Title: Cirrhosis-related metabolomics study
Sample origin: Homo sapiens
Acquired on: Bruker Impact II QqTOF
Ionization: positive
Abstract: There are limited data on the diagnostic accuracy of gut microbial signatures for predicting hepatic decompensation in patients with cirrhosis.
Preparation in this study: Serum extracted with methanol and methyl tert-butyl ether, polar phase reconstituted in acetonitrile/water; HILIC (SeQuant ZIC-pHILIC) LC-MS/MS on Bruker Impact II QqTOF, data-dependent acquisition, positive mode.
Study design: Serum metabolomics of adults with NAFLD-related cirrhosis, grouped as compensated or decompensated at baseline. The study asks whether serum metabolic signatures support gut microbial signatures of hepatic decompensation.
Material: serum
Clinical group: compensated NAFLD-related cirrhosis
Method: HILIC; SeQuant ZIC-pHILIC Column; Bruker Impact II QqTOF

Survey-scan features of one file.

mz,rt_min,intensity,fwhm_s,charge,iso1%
144.980,30.84,4.7e2,5,-,-
205.085,30.85,7.2e2,16,-,-
269.246,30.85,6.7e2,12,-,-
133.104,30.85,5.1e2,11,-,-
339.346,30.86,6.3e2,7,-,-
115.111,30.87,1.4e3,53,-,-
124.086,30.87,6.4e2,9,-,-
200.163,30.89,5.8e2,17,-,-
696.930,30.90,6.4e2,31,-,-
119.088,30.92,5.5e2,8,-,-
437.263,30.93,4.8e2,12,-,-
251.987,30.95,6.1e2,43,-,-
115.086,30.97,5.7e2,16,-,-
115.070,30.97,5.6e2,11,-,-
561.314,30.97,5.2e2,9,-,-
311.294,30.98,7.5e2,56,-,-
147.112,30.98,5.2e2,18,-,-
658.217,30.98,4.8e2,12,-,-
382.080,30.98,4.7e2,11,-,-
432.281,30.98,4.6e2,7,-,-
664.456,31.01,6.1e2,9,-,-
364.044,31.01,6.7e2,13,-,-
136.075,31.01,5.6e2,17,-,-
496.341,31.03,8.8e2,87,-,-
403.094,31.10,1.4e3,40,-,-
153.064,31.10,5.5e2,23,-,-
664.455,31.13,6.6e2,15,-,-
269.210,31.13,6.5e2,7,-,-
172.132,31.13,6.3e2,23,-,-
339.342,31.13,5.2e2,15,-,-
345.207,31.14,6.0e2,15,-,-
344.226,31.14,5.4e2,16,-,-
128.081,31.14,4.6e2,17,-,-
91.054,31.16,9.7e2,41,-,-
119.087,31.16,5.5e2,12,-,-
364.049,31.16,5.0e2,7,-,-
661.230,31.18,5.9e2,18,-,-
171.100,31.18,5.3e2,6,-,-
241.214,31.19,5.6e2,5,-,-
113.059,31.20,6.6e2,14,-,-
168.070,31.20,4.7e2,7,-,-
155.106,31.20,4.6e2,9,-,-
115.070,31.20,8.3e2,34,-,-
420.330,31.20,7.0e2,38,-,-
144.982,31.20,4.9e2,8,-,-
315.231,31.23,9.4e2,41,-,-
435.251,31.23,9.3e2,13,-,-
136.061,31.23,8.7e2,117,-,-
359.316,31.25,8.6e2,42,-,-
229.198,31.26,7.8e2,104,-,-
297.243,31.26,4.8e2,5,-,-
128.081,31.28,7.3e2,14,-,-
382.081,31.29,4.3e2,6,-,-
311.297,31.30,4.9e2,7,-,-
345.205,31.34,6.1e2,15,-,-
376.344,31.34,5.2e2,11,-,-
628.375,31.34,5.8e2,38,-,-
329.213,31.37,5.0e2,9,-,-
313.273,31.37,4.6e2,9,-,-
144.101,31.37,7.6e2,59,-,-
340.036,31.37,6.2e2,17,-,-
388.254,31.40,5.8e2,23,-,-
211.168,31.40,4.2e2,9,-,-
420.332,31.41,6.7e2,44,-,-
344.230,31.41,6.1e2,9,-,-
130.064,31.41,6.0e2,22,-,-
454.295,31.42,4.9e2,4,-,-
144.982,31.42,4.2e2,8,-,-
359.314,31.44,1.1e3,18,-,-
339.344,31.44,6.5e2,29,-,-
297.242,31.44,5.8e2,13,-,-
664.455,31.46,4.1e2,4,-,-
205.085,31.49,7.5e2,40,-,-
628.379,31.49,5.1e2,4,-,-
110.060,31.49,4.7e2,18,-,-
403.093,31.49,1.1e3,45,-,-
255.231,31.49,5.7e2,19,-,-
347.195,31.53,7.8e2,15,-,-
113.060,31.58,5.9e2,9,-,-
382.080,31.58,5.7e2,7,-,-
147.112,31.61,8.1e2,20,-,-
136.074,31.61,6.8e2,15,-,-
411.251,31.63,1.2e3,94,-,-
393.240,31.63,1.1e3,55,-,-
658.225,31.63,6.6e2,14,-,-
297.279,31.63,5.9e2,22,-,-
205.083,31.67,8.4e2,9,-,-
454.292,31.67,5.4e2,12,-,-
154.059,31.67,5.2e2,31,-,-
251.987,31.67,4.9e2,34,-,-
344.229,31.68,6.0e2,10,-,-
163.132,31.71,5.2e2,30,-,-
229.196,31.71,5.1e2,12,-,-
153.065,31.71,5.0e2,16,-,-
433.240,31.71,7.6e2,42,-,-
411.248,31.73,7.9e2,7,-,-
119.088,31.73,6.6e2,28,-,-
151.095,31.74,1.3e3,17,-,-
130.085,31.74,7.6e2,91,-,-
376.342,31.76,8.5e2,16,-,-
364.046,31.76,5.2e2,16,-,-
126.054,31.76,9.9e2,69,-,-
171.100,31.76,5.6e2,14,-,-
171.136,31.76,4.0e2,5,-,-
283.263,31.78,9.3e2,90,-,-
329.211,31.78,7.6e2,62,-,-
269.247,31.78,6.3e2,59,-,-
128.081,31.78,5.9e2,5,-,-
313.272,31.78,4.1e2,6,-,-
368.067,31.79,8.9e2,110,-,-
382.084,31.79,5.1e2,8,-,-
185.153,31.79,4.2e2,7,-,-
359.317,31.80,1.1e3,41,-,-
159.064,31.80,5.2e2,19,-,-
115.087,31.81,7.1e2,47,-,-
229.199,31.81,6.9e2,15,-,-
297.279,31.81,6.6e2,18,-,-
661.232,31.81,6.3e2,42,-,-
109.076,31.84,8.1e2,94,-,-
110.060,31.85,4.9e2,9,-,-
344.228,31.87,5.2e2,16,-,-
168.069,31.87,4.7e2,9,-,-
417.242,31.88,5.5e2,6,-,-
311.297,31.90,6.0e2,18,-,-
141.090,31.91,4.9e2,7,-,-
119.087,31.94,5.3e2,15,-,-
136.075,31.94,4.2e2,10,-,-
681.485,31.96,1.6e3,79,-,-
137.070,31.96,6.7e2,41,-,-
476.275,31.96,4.8e2,7,-,-
152.081,31.96,4.8e2,15,-,-
144.981,31.96,4.4e2,8,-,-
239.147,31.96,6.5e2,25,-,-
113.059,31.96,5.6e2,15,-,-
663.448,31.99,9.7e2,6,-,-
561.313,31.99,4.8e2,17,-,-
159.065,32.01,5.7e2,9,-,-
255.232,32.01,4.9e2,13,-,-
628.375,32.04,6.8e2,32,-,-
682.491,32.05,4.7e2,5,-,-
126.067,32.05,3.8e2,9,-,-
133.104,32.09,7.3e2,15,-,-
664.458,32.09,6.0e2,19,-,-
73.065,32.09,8.8e2,23,-,-
297.278,32.09,8.4e2,51,-,-
345.207,32.09,6.2e2,13,-,-
269.247,32.13,6.6e2,8,-,-
347.194,32.13,5.2e2,8,-,-
200.163,32.13,4.9e2,8,-,-
339.345,32.14,5.0e2,15,-,-
435.252,32.15,9.1e2,53,-,-
433.244,32.15,8.4e2,10,-,-
211.168,32.19,5.5e2,23,-,-
241.214,32.19,4.9e2,10,-,-
311.201,32.19,1.5e3,103,1,25
110.060,32.19,5.4e2,9,-,-
244.191,32.19,4.8e2,14,-,-
313.272,32.23,7.4e2,13,-,-
115.086,32.23,6.4e2,9,-,-
388.257,32.23,4.4e2,8,-,-
154.060,32.24,8.2e2,35,-,-
454.294,32.24,7.0e2,15,-,-
229.198,32.24,6.0e2,28,-,-
347.200,32.24,5.5e2,11,-,-
172.132,32.24,5.3e2,16,-,-
682.485,32.27,6.0e2,16,-,-
227.172,32.27,5.0e2,8,-,-
403.096,32.29,9.2e2,28,-,-
113.071,32.29,4.2e2,15,-,-
311.198,32.29,1.1e3,8,-,-
658.219,32.29,5.3e2,17,-,-
168.072,32.29,4.8e2,6,-,-
163.132,32.29,4.2e2,11,-,-
393.243,32.32,1.2e3,25,-,-
452.278,32.32,8.3e2,49,-,-
347.195,32.32,5.2e2,6,-,-
117.090,32.32,5.1e2,10,-,-
102.128,32.34,8.3e2,58,-,-
200.164,32.34,4.6e2,6,-,-
435.251,32.35,1.0e3,102,-,-
240.053,32.35,5.3e2,25,-,-
297.243,32.37,5.4e2,38,-,-
382.081,32.37,4.9e2,6,-,-
437.265,32.39,5.6e2,19,-,-
171.099,32.39,4.8e2,9,-,-
664.456,32.42,6.4e2,16,-,-
696.927,32.42,6.6e2,70,-,-
110.060,32.42,5.6e2,15,-,-
723.939,32.45,6.0e2,37,-,-
163.132,32.45,5.6e2,13,-,-
339.344,32.48,7.6e2,51,-,-
364.047,32.49,5.7e2,24,-,-
452.274,32.50,8.1e2,16,-,-
91.054,32.52,6.7e2,63,-,-
124.038,32.52,5.2e2,11,-,-
311.294,32.54,6.3e2,39,-,-
391.283,32.54,4.6e2,14,-,-
348.309,32.57,6.9e2,14,-,-
251.184,32.57,6.4e2,43,-,-
153.065,32.57,6.1e2,35,-,-
313.273,32.57,4.8e2,14,-,-
126.054,32.58,6.8e2,15,-,-
296.117,32.62,6.4e2,10,-,-
89.060,32.62,5.9e2,12,-,-
126.065,32.62,5.5e2,11,-,-
411.251,32.63,8.3e2,102,-,-
432.280,32.63,4.3e2,11,-,-
282.100,32.64,1.4e3,92,-,-
167.104,32.64,6.6e2,10,-,-
433.246,32.66,7.5e2,11,-,-
154.060,32.66,4.5e2,11,-,-
181.072,32.69,4.8e2,9,-,-
452.280,32.70,8.2e2,10,-,-
437.269,32.70,5.9e2,8,-,-
664.459,32.71,7.0e2,14,-,-
240.052,32.71,5.5e2,7,-,-
251.988,32.71,5.1e2,7,-,-
119.087,32.73,7.2e2,61,-,-
91.054,32.73,6.2e2,14,-,-
229.198,32.73,5.9e2,19,-,-
171.100,32.73,5.6e2,25,-,-
255.231,32.74,6.0e2,40,-,-
371.318,32.74,4.4e2,5,-,-
403.093,32.77,9.7e2,57,-,-
347.197,32.78,7.2e2,22,-,-
159.064,32.78,7.0e2,62,-,-
168.073,32.78,5.9e2,13,-,-
239.148,32.80,5.6e2,17,-,-
133.104,32.80,5.4e2,11,-,-
155.106,32.80,4.9e2,8,-,-
382.082,32.81,6.9e2,21,-,-
166.096,32.81,5.7e2,17,-,-
454.292,32.82,5.5e2,24,-,-
146.080,32.85,9.1e2,39,-,-
251.183,32.85,6.8e2,10,-,-
325.310,32.85,4.2e2,11,-,-
476.278,32.86,3.9e2,6,-,-
315.232,32.88,1.1e3,96,-,-
110.060,32.88,5.5e2,16,-,-
251.989,32.90,6.7e2,7,-,-
211.168,32.90,5.9e2,37,-,-
244.191,32.90,5.2e2,9,-,-
347.196,32.91,7.0e2,7,-,-
101.060,32.95,5.3e2,16,-,-
171.137,32.95,4.4e2,11,-,-
344.227,32.97,5.9e2,24,-,-
147.113,33.01,8.1e2,14,-,-
113.070,33.01,4.7e2,8,-,-
329.212,33.03,8.4e2,45,-,-
126.054,33.03,7.6e2,26,-,-
297.241,33.03,5.5e2,8,-,-
144.981,33.03,4.8e2,8,-,-
454.291,33.03,4.5e2,8,-,-
376.343,33.03,7.9e2,80,-,-
297.278,33.03,7.9e2,53,-,-
339.340,33.06,4.1e2,6,-,-
115.070,33.06,7.8e2,34,-,-
311.295,33.09,8.0e2,108,-,-
152.080,33.09,6.9e2,60,-,-
493.151,33.09,3.8e2,12,-,-
664.463,33.10,6.9e2,15,-,-
239.147,33.10,5.4e2,16,-,-
171.099,33.10,5.4e2,6,-,-
437.264,33.10,5.1e2,10,-,-
376.341,33.12,6.1e2,11,-,-
313.274,33.12,5.8e2,41,-,-
141.090,33.12,4.7e2,13,-,-
168.073,33.13,6.3e2,12,-,-
347.195,33.14,7.4e2,19,-,-
388.255,33.14,6.7e2,24,-,-
682.487,33.14,5.5e2,52,-,-
124.039,33.14,5.4e2,15,-,-
364.046,33.15,7.8e2,52,-,-
419.316,33.15,6.9e2,8,-,-
382.082,33.15,6.8e2,53,-,-
86.059,33.15,4.7e2,10,-,-
152.079,33.16,8.9e2,19,-,-
101.060,33.20,6.4e2,17,-,-
251.185,33.20,6.3e2,14,-,-
133.104,33.20,6.6e2,23,-,-
73.065,33.20,6.0e2,16,-,-
113.071,33.20,5.4e2,16,-,-
432.279,33.24,3.9e2,8,-,-
329.210,33.25,8.2e2,19,-,-
255.231,33.25,5.0e2,8,-,-
199.169,33.25,4.7e2,11,-,-
172.132,33.25,4.6e2,10,-,-
360.320,33.26,5.4e2,5,-,-
348.312,33.26,4.9e2,14,-,-
163.133,33.26,4.7e2,12,-,-
561.310,33.29,6.2e2,17,-,-
428.279,33.29,1.2e3,30,-,-
110.060,33.29,6.5e2,38,-,-
359.316,33.34,1.3e3,122,-,-
309.225,33.34,4.9e2,6,-,-
166.096,33.35,9.1e2,26,-,-
269.247,33.35,7.4e2,73,-,-
664.454,33.35,7.1e2,15,-,-
128.081,33.37,8.1e2,24,-,-
283.263,33.37,7.8e2,56,-,-
86.060,33.37,4.3e2,7,-,-
368.070,33.38,9.0e2,8,-,-
159.064,33.38,6.3e2,10,-,-
661.230,33.38,5.4e2,32,-,-
132.120,33.38,4.5e2,8,-,-
239.149,33.41,6.1e2,8,-,-
454.292,33.41,5.8e2,36,-,-
314.146,33.41,5.7e2,13,-,-
127.075,33.45,5.1e2,12,-,-
229.198,33.47,9.2e2,25,-,-
89.059,33.47,9.1e2,48,-,-
124.038,33.47,6.8e2,19,-,-
344.226,33.47,6.3e2,56,-,-
496.341,33.47,6.2e2,66,-,-
168.069,33.47,5.6e2,23,-,-
417.241,33.47,5.5e2,28,-,-
137.070,33.48,7.0e2,69,-,-
199.132,33.48,5.6e2,10,-,-
255.231,33.52,6.0e2,6,-,-
433.242,33.57,8.2e2,64,-,-
309.228,33.57,5.2e2,13,-,-
391.284,33.57,4.8e2,17,-,-
664.460,33.60,6.4e2,20,-,-
251.186,33.60,6.3e2,19,-,-
102.127,33.60,5.9e2,28,-,-
117.090,33.60,4.1e2,16,-,-
95.085,33.63,4.2e2,9,-,-
359.318,33.63,1.1e3,23,-,-
163.131,33.63,5.9e2,9,-,-
296.117,33.63,5.1e2,28,-,-
376.343,33.67,7.0e2,20,-,-
172.132,33.67,5.3e2,14,-,-
128.081,33.67,7.6e2,9,-,-
171.100,33.67,5.9e2,29,-,-
244.191,33.67,5.0e2,13,-,-
297.243,33.71,6.8e2,22,-,-
476.277,33.71,5.1e2,5,-,-
255.231,33.71,6.8e2,29,-,-
239.148,33.71,6.3e2,12,-,-
329.212,33.74,7.7e2,17,-,-
199.168,33.74,5.2e2,7,-,-
181.070,33.74,5.2e2,7,-,-
269.245,33.75,6.5e2,22,-,-
314.146,33.75,4.8e2,6,-,-
403.094,33.77,7.6e2,22,-,-
296.115,33.77,8.0e2,8,-,-
134.080,33.77,4.5e2,5,-,-
325.311,33.77,4.4e2,6,-,-
664.452,33.78,5.9e2,14,-,-
437.266,33.78,5.2e2,17,-,-
528.270,33.78,4.4e2,4,-,-
159.064,33.79,6.8e2,10,-,-
433.239,33.80,6.5e2,7,-,-
696.931,33.80,5.3e2,13,-,-
229.199,33.80,4.4e2,5,-,-
500.968,33.80,3.8e2,9,-,-
313.273,33.82,7.3e2,7,-,-
658.216,33.82,4.1e2,4,-,-
682.489,33.83,5.8e2,28,-,-
269.210,33.83,4.6e2,12,-,-
663.455,33.84,1.4e3,74,-,-
251.184,33.84,6.5e2,35,-,-
124.039,33.84,4.7e2,17,-,-
227.171,33.86,6.1e2,10,-,-
296.118,33.86,4.3e2,9,-,-
629.377,33.87,4.2e2,9,-,-
329.213,33.89,6.7e2,8,-,-
185.115,33.89,4.1e2,7,-,-
168.073,33.90,8.2e2,14,-,-
239.148,33.90,6.3e2,16,-,-
399.251,33.90,4.6e2,16,-,-
297.243,33.95,6.6e2,30,-,-
110.060,33.97,7.3e2,16,-,-
297.280,33.97,6.3e2,9,-,-
89.059,33.97,4.9e2,12,-,-
167.105,33.97,3.8e2,9,-,-
135.100,33.99,1.0e3,61,-,-
115.086,33.99,7.4e2,100,-,-
117.091,33.99,5.4e2,9,-,-
213.184,33.99,4.5e2,11,-,-
433.242,34.00,9.5e2,24,-,-
185.152,34.00,7.3e2,31,-,-
419.319,34.00,4.6e2,17,-,-
376.340,34.01,8.7e2,23,-,-
213.147,34.06,4.8e2,9,-,-
168.067,34.06,7.0e2,6,-,-
382.086,34.06,5.6e2,12,-,-
329.209,34.09,7.3e2,22,-,-
403.090,34.10,6.8e2,9,-,-
163.131,34.10,5.9e2,32,-,-
417.239,34.10,5.8e2,27,-,-
476.277,34.10,4.5e2,17,-,-
226.074,34.14,5.3e2,16,-,-
723.938,34.14,5.3e2,26,-,-
313.276,34.14,5.0e2,5,-,-
382.081,34.14,6.2e2,6,-,-
297.276,34.14,5.2e2,11,-,-
227.199,34.14,4.8e2,16,-,-
454.297,34.14,4.8e2,11,-,-
347.195,34.18,7.0e2,36,-,-
